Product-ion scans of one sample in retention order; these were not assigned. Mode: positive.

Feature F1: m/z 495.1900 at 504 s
strong (>30%): 313.1196 369.1824 439.1277 495.1897
medium (5-30%): 127.0155 179.0464 181.0256 195.0411 283.1091
weak (<5%): 209.0569 255.1699 339.1714 383.0654

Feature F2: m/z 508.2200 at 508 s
strong (>30%): 463.1553
medium (5-30%): 122.0307 421.2994 445.2765 448.2847 464.0647 490.4136
weak (<5%): 123.0489 329.3184 407.0860 419.2409 420.2850 422.1204 427.2326 449.0640 450.2300 465.2711 472.3701 491.3700 499.3409

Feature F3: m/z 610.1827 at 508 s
strong (>30%): 149.0448 221.0841 281.0511 285.0096 299.0619 355.0697
medium (5-30%): 115.1230 116.1262 167.0556 225.0421 239.0947 266.9985 344.9762 400.9845 415.0367 418.9948 425.3239
weak (<5%): 147.0657 268.9779 326.9647 339.0397

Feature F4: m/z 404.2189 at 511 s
strong (>30%): 341.1774 359.2488 386.2651
medium (5-30%): 99.1155 139.1311 169.0767 195.1358 223.1495 241.2352 274.2246 291.6935 309.2426 323.2607 325.2061 328.9465 330.3239 344.1334 359.9017 362.8433 369.2346 372.2198 387.3397

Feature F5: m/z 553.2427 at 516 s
strong (>30%): 495.3194
medium (5-30%): 222.0485 223.0946 246.9877 260.1929 296.0268 371.1402 372.0970 446.2115 465.3840 480.6526 490.4749 493.4963 496.3009 497.2573 508.4574 534.7772 535.5331 536.3001 544.5685 547.4838
weak (<5%): 492.5503

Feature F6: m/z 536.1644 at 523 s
strong (>30%): 149.0447 281.0509 299.0616 415.0363
medium (5-30%): 167.0553 184.0730 221.0841 223.0632 225.0426 239.0951 326.9655 341.0180 344.9761 359.0284
weak (<5%): 104.1070 147.0656 355.0688

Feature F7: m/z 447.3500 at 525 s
strong (>30%): 391.0485
medium (5-30%): 99.1300 141.0506 289.1761 307.1366 392.1403 431.0034
weak (<5%): 148.9680 384.3746 402.1904 429.3669

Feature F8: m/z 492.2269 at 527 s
strong (>30%): 447.2310
medium (5-30%): 429.1414 474.3278
weak (<5%): 304.3029 411.2092 418.3029 448.1971 475.2606

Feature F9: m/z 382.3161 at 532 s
strong (>30%): 103.0339 175.0284 337.1365
medium (5-30%): 319.2187 364.2804 365.2221
weak (<5%): 101.1138 283.2232 301.3353 322.1346 346.2227

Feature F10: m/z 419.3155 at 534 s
strong (>30%): 149.0233 189.0308 245.0933
weak (<5%): 91.0679 111.0914 206.9545 225.0133 230.2924 355.3026 399.1712

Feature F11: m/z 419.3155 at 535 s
strong (>30%): 127.0723 275.0264 293.0474 301.0997
medium (5-30%): 148.9904 245.0713 265.3220 359.1744 374.3522 377.0002 401.2025 402.0631
weak (<5%): 289.1322 321.1008 337.0895 356.2809 363.1459 375.3311 378.0541 388.0695 389.2289 417.0284

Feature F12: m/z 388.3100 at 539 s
strong (>30%): 331.1081 332.1031
medium (5-30%): 84.9933 144.9628 209.1304 311.2463 329.2379 332.8028 343.1793
weak (<5%): 191.1222 227.1436

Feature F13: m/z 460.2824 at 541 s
strong (>30%): 397.3133 405.0927 415.2863
medium (5-30%): 122.9857 169.0871 281.1137 337.2198 341.3051 355.2678 361.2099 379.2081 383.2698 387.1380 400.2353 404.3094 442.2949 443.3442
weak (<5%): 180.9424 265.2698 339.3253 402.4200 426.5066

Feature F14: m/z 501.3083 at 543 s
strong (>30%): 115.0849 484.2647
medium (5-30%): 297.2143 360.3342 425.1802 438.5002 442.2505 456.2299 483.1255
weak (<5%): 237.1825 291.9160 298.1688 313.0813 364.2390 383.0809 396.4102 420.4632 441.0821 443.2597 457.0935 473.3913 492.9962

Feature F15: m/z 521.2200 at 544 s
strong (>30%): 458.4859 476.4274 502.4597 503.3329
medium (5-30%): 123.0887 184.0714 304.0824 345.2948 385.2826 391.2404 393.2407 440.2741 445.1485 447.2704 463.1393 465.1410 475.2215 484.4710 485.6559 504.4253 505.2499 512.9989

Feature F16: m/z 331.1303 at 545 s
strong (>30%): 175.0282 231.0786 253.0054 275.0765
medium (5-30%): 180.9925 255.0283 271.2823 313.2201
weak (<5%): 101.1161 176.0308 176.8976 227.1267 231.8257 268.3018 269.2702 270.3318 276.0911 289.2298 290.0478 301.1691 314.1562

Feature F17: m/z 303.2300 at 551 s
strong (>30%): 267.1997 285.2438
medium (5-30%): 187.1529 201.1447 233.2086 243.2352 257.2486 286.2430
weak (<5%): 149.0971 167.0503 175.0855 183.2034 189.1968 191.1031 197.1924 203.1556 207.1535 215.1367 219.1830 247.1826 258.2367 267.9861

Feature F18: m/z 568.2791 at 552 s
strong (>30%): 495.2644
medium (5-30%): 505.3441 523.2867 550.3895
weak (<5%): 341.0492 425.4402 445.3272 464.2776 481.2794 507.9045 551.2343

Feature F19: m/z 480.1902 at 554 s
strong (>30%): 399.2514 417.2633 435.2664 462.5066 463.1776
medium (5-30%): 123.0431 270.0313 276.2267 290.0162 293.1901 317.2421 350.2344 359.2116 373.0386 374.3258 388.1614 392.1595 418.8402 419.8730 420.8608 422.2144 461.7631

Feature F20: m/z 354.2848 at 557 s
strong (>30%): 103.0449 175.0893 337.2121
medium (5-30%): 309.2333 336.1983
weak (<5%): 255.1422 267.0600

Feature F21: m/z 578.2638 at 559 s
strong (>30%): 449.1744
medium (5-30%): 393.0947 494.2267 533.1877
weak (<5%): 448.4857 450.0530 515.3222 560.3465 561.4001

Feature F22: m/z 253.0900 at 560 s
strong (>30%): 195.0790 211.0628 235.1593
medium (5-30%): 111.1310 125.0703 141.0534 169.0326 183.1310 193.0713 197.1282 207.2251 217.1589
weak (<5%): 123.0929 139.1002 151.0565 153.1358 155.1970 192.1125 211.8611 223.0129 225.1645 236.0346

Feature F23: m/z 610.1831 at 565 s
strong (>30%): 355.0696
medium (5-30%): 149.0447 221.0840 239.0947 281.0512 285.0097 299.0617 400.9840 415.0364 418.9961 425.1128 425.3264 481.1742
weak (<5%): 167.0553 266.9989 344.9771 489.0553

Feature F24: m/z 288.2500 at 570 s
strong (>30%): 106.0863 227.2002 288.2527
medium (5-30%): 178.0704
weak (<5%): 177.0671 270.2427

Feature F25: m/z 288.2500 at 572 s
strong (>30%): 106.0650
medium (5-30%): 227.1997 243.1161 270.2289 271.1968
weak (<5%): 178.0803 229.2343 230.0682

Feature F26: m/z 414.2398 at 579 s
strong (>30%): 369.1863
medium (5-30%): 313.2175 351.1696 396.2213
weak (<5%): 256.1443 269.1917 333.2429 337.3147 355.1028 370.1409 397.3106

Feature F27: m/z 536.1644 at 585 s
strong (>30%): 149.0447 281.0508 299.0614 415.0360
medium (5-30%): 167.0551 221.0837 223.0629 239.0942 326.9651 341.0173 344.9758 359.0277
weak (<5%): 147.0652 184.0734 225.0421 355.0684

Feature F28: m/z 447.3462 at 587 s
strong (>30%): 141.0978 289.0605 353.1979 391.1531 431.1164
medium (5-30%): 99.1295 273.2054 307.2399 354.1310 384.2665 392.1384 429.2178
weak (<5%): 297.0859 334.9031 343.0222 365.3236 387.0582 393.0379 401.3625 402.2455 411.2157 430.2495

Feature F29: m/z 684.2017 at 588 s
strong (>30%): 149.0447 221.0838 341.0175 355.0694 359.0282 429.0876
medium (5-30%): 167.0548 223.0639 225.0425 239.0948 281.0520 285.0090 299.0617 400.9853
weak (<5%): 266.9950 279.0276 402.3145 418.9935 475.0012 525.7426 623.4564 634.9350

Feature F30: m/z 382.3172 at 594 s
strong (>30%): 103.0599 175.0885
medium (5-30%): 337.1857 364.2450 365.2121
weak (<5%): 131.0818 319.2754 324.2917 338.3962 347.0367

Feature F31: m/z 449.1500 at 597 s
strong (>30%): 393.1045
medium (5-30%): 313.3162 391.2601 392.1913 431.1620 433.0457
weak (<5%): 142.1411 285.0750 290.2329 291.2236 308.1335 354.2113 355.2275 356.1862 386.2396 389.1547 393.9595 404.2591 413.1634 417.3199 432.1881

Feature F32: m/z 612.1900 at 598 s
strong (>30%): 221.0840 285.0097 355.0702 356.0706 357.0674
medium (5-30%): 149.0448 222.0832 223.0805 239.0938 241.0895 281.0518 282.0506 283.0489 286.0099 287.0066 299.0622 300.0611 301.0612 346.9736 402.9835 417.0356 595.1627

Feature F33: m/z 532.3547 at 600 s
strong (>30%): 375.1720 431.2344
medium (5-30%): 487.2968 532.3555
weak (<5%): 319.1102

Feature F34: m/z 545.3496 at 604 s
strong (>30%): 482.2648 487.1987 500.3402 527.2120
medium (5-30%): 183.0978 404.3281 433.3437 440.1689 446.5275 447.2604 455.9178 460.0207 469.1992 471.1720 477.4550 483.1284 485.1047 489.2925 501.1942 509.3773 528.1880 536.1893

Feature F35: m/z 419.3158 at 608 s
strong (>30%): 127.0644 275.0489 293.1573 401.1224
medium (5-30%): 148.9932 356.3036 359.2040 374.0247 374.9784 383.0853 402.2749
weak (<5%): 71.0759 155.0116 166.9878 179.0720 185.0833 275.8766 317.2342 321.1739 345.3394 377.3530 402.9902

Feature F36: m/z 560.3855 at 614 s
strong (>30%): 461.2956 497.3424 515.3452 542.2702 543.3583
medium (5-30%): 153.1582 179.1685 183.9074 303.2667 321.2138 403.2791 417.2708 439.1770 443.2913 457.3438 462.3039 469.2724 479.2220 486.2627 487.3441 500.4174 502.0870

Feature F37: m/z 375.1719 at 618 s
strong (>30%): 263.0467 319.1095 375.1721

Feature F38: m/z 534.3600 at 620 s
strong (>30%): 489.3228
medium (5-30%): 432.2403 433.2541 488.4157
weak (<5%): 487.7499

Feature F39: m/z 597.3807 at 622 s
strong (>30%): 412.4070 425.3460 516.4982 534.3895 536.4506 537.3372 551.5338 552.4050 579.1663 580.3237
medium (5-30%): 306.1816 355.2225 456.3994 496.4096 498.5041 512.3448 520.3713 541.2310 549.6512 561.0995 562.1683 567.2910

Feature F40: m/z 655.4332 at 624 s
strong (>30%): 545.3445 597.4283
medium (5-30%): 461.3694 470.3920 511.1823 599.1584 610.3318 637.6400
weak (<5%): 187.0297 297.2947 315.2033 389.0862 425.4120 468.3143 526.3461 546.1077 550.7520 595.4702 600.1046 609.3204 611.3992 638.6393

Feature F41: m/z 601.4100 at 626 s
strong (>30%): 502.3726 509.3446 538.4167 541.3738 545.1872 556.2903 583.1885 584.5507 592.8495
medium (5-30%): 233.1671 375.3475 381.3698 388.1535 409.3895 478.3646 503.7186 510.2563 516.2560 524.4703 542.9451 565.4970 596.8807

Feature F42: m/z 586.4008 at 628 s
strong (>30%): 487.3175 541.3954
medium (5-30%): 325.1866 372.3263 431.2805 479.7419 488.4360 494.2077 505.4073 523.3837 526.3157 530.4976 545.3236 568.2253 569.4990
weak (<5%): 232.2769 377.4402 445.7576 483.3087 485.4729 528.2675 543.2698

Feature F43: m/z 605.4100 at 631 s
strong (>30%): 547.3959
medium (5-30%): 546.4114
weak (<5%): 265.3225

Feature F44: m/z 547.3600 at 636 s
strong (>30%): 203.1426 405.3146 502.2763
medium (5-30%): 90.9704 110.8727 218.1657 289.9500 315.9610 344.6566 375.1623 419.3366 428.8619 431.2254

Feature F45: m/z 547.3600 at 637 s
strong (>30%): 502.2936
medium (5-30%): 362.3171 405.3488 487.2726 488.3192 501.4297 529.2822
weak (<5%): 361.3458 466.1705 489.2654 515.2236 530.3261 531.0744 538.4610

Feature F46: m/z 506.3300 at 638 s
strong (>30%): 376.1748 377.1780 433.2402 461.2209 489.3033
medium (5-30%): 353.1876 375.1728 432.2374
weak (<5%): 153.0664 165.8900 170.1713 217.8790 235.1693 244.1408 320.1149 325.0635 360.8361 405.1592 431.2258 473.2899

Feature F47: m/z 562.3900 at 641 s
strong (>30%): 487.3931 499.2407 517.2245 544.2758
medium (5-30%): 279.1173 431.2474 447.2526 457.4602 474.3005 481.2075 488.3852 489.3839 502.7034 504.2392 509.2963 515.3860 518.0850 519.1168 520.3405 526.8081 545.3420 548.0792

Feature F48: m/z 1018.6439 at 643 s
strong (>30%): 531.4258 532.4410 557.3703 738.5504 824.9595 872.4097 878.5475 945.6458 989.6486 991.9998 1000.4958
medium (5-30%): 473.4499 598.2870 627.6659 663.1368 737.2242 857.8766 901.8658 915.2491 929.9301 934.2490 987.8553

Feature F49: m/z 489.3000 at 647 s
strong (>30%): 376.1754 377.1780
medium (5-30%): 319.1090 320.1118 321.1149 375.1738 433.2417
weak (<5%): 432.2390

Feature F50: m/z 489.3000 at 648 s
strong (>30%): 433.2456
medium (5-30%): 376.2033 377.1791 432.2657
weak (<5%): 431.3721 434.2207

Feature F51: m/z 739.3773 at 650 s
strong (>30%): 554.4520 721.4053 722.5222
medium (5-30%): 213.1696 451.3662 509.4893 532.3593 570.4219 621.4675 635.3534 652.9989 653.7504 658.4182 665.7233 667.4623 683.1084 693.6820 695.4941 696.4529 703.5519 705.4214 729.8911

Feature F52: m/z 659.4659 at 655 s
strong (>30%): 345.1466 532.4275 561.3669 586.2662 596.4340 599.4727 614.4288 641.3309 642.4234
medium (5-30%): 330.7693 442.4816 479.4207 514.7395 522.3708 550.2952 580.8702 600.3725 617.1980 618.0735 625.3600 627.6260 649.0492

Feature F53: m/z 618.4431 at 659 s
strong (>30%): 555.3651 560.4388 600.3766
medium (5-30%): 132.1235 491.4362 519.3845 520.4056 530.5056 534.1878 542.1888 545.4995 546.4160 556.1477 558.2482 559.3690 562.2799 573.4412 574.3487 575.2095 583.4241 586.9459 601.3589

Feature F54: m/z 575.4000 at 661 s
strong (>30%): 488.3443 502.2562 515.2814 517.3649 530.3434 557.3297
medium (5-30%): 309.9725 357.2232 375.2643 390.3347 450.5294 455.2708 487.4260 489.9200 494.1732 501.3119 512.1456 534.2410 539.4789 542.7101 558.4255 565.9388

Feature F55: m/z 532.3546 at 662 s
strong (>30%): 375.1720 431.2344
medium (5-30%): 487.2967
weak (<5%): 319.1091 532.3542

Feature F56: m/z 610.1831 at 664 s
strong (>30%): 149.0447 221.0841 281.0512 285.0094 299.0613 355.0697
medium (5-30%): 167.0553 225.0425 239.0945 266.9985 344.9760 400.9844 415.0353 418.9949
weak (<5%): 100.1123 147.0654 268.9783 326.9646 339.0350 359.0280 425.3265

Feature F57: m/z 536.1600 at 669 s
strong (>30%): 149.0447 281.0508 299.0614 415.0363
medium (5-30%): 167.0550 221.0837 223.0631 239.0939 341.0175 344.9761 359.0277 434.2428 503.1067
weak (<5%): 147.0658 297.0826 326.9644 377.1767 378.1797 433.2405 435.2458 490.3065 491.3095

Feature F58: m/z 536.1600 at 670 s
strong (>30%): 503.0878 519.1387
medium (5-30%): 280.9875 490.3448
weak (<5%): 491.2668 518.2671

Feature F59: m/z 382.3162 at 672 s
strong (>30%): 103.0891 175.0398 337.1958
medium (5-30%): 319.1750 364.1408 365.1922
weak (<5%): 141.1544 187.1126 197.1875 220.1896 235.0339 269.0674 280.2349 282.2791 284.2770 307.0973 322.1869 325.2368 326.3301 359.2144

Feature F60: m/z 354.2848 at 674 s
strong (>30%): 103.0448 175.0793
medium (5-30%): 309.3034 336.3348 337.2450
weak (<5%): 255.2117 266.9276

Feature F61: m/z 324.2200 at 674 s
strong (>30%): 92.1198 94.8583 94.9750 156.8699 184.8879 218.1115

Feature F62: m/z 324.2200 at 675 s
strong (>30%): 279.2085
medium (5-30%): 280.1715 306.2689 307.2444
weak (<5%): 263.9176 266.1720 268.1724

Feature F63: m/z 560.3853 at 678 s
strong (>30%): 487.3754 515.4139 542.3381
medium (5-30%): 180.9002 277.2515 295.3438 325.2560 342.2812 366.2927 403.1838 423.3665 436.2616 437.2180 440.3752 441.4750 445.4777 447.1778 479.0004 497.3689 503.9797 514.4327 543.0768

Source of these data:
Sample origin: Mus musculus
Acquired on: LTQ Orbitrap Velos
Study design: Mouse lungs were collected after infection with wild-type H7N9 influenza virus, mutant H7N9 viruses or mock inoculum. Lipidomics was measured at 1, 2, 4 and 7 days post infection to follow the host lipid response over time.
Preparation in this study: MPLEx chloroform/methanol extraction of homogenized lung; lipid (organic) phase analyzed by LC-MS/MS on LTQ Orbitrap Velos, positive mode.
Method: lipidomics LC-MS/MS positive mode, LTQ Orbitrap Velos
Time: 1 days
Material: lung
Project: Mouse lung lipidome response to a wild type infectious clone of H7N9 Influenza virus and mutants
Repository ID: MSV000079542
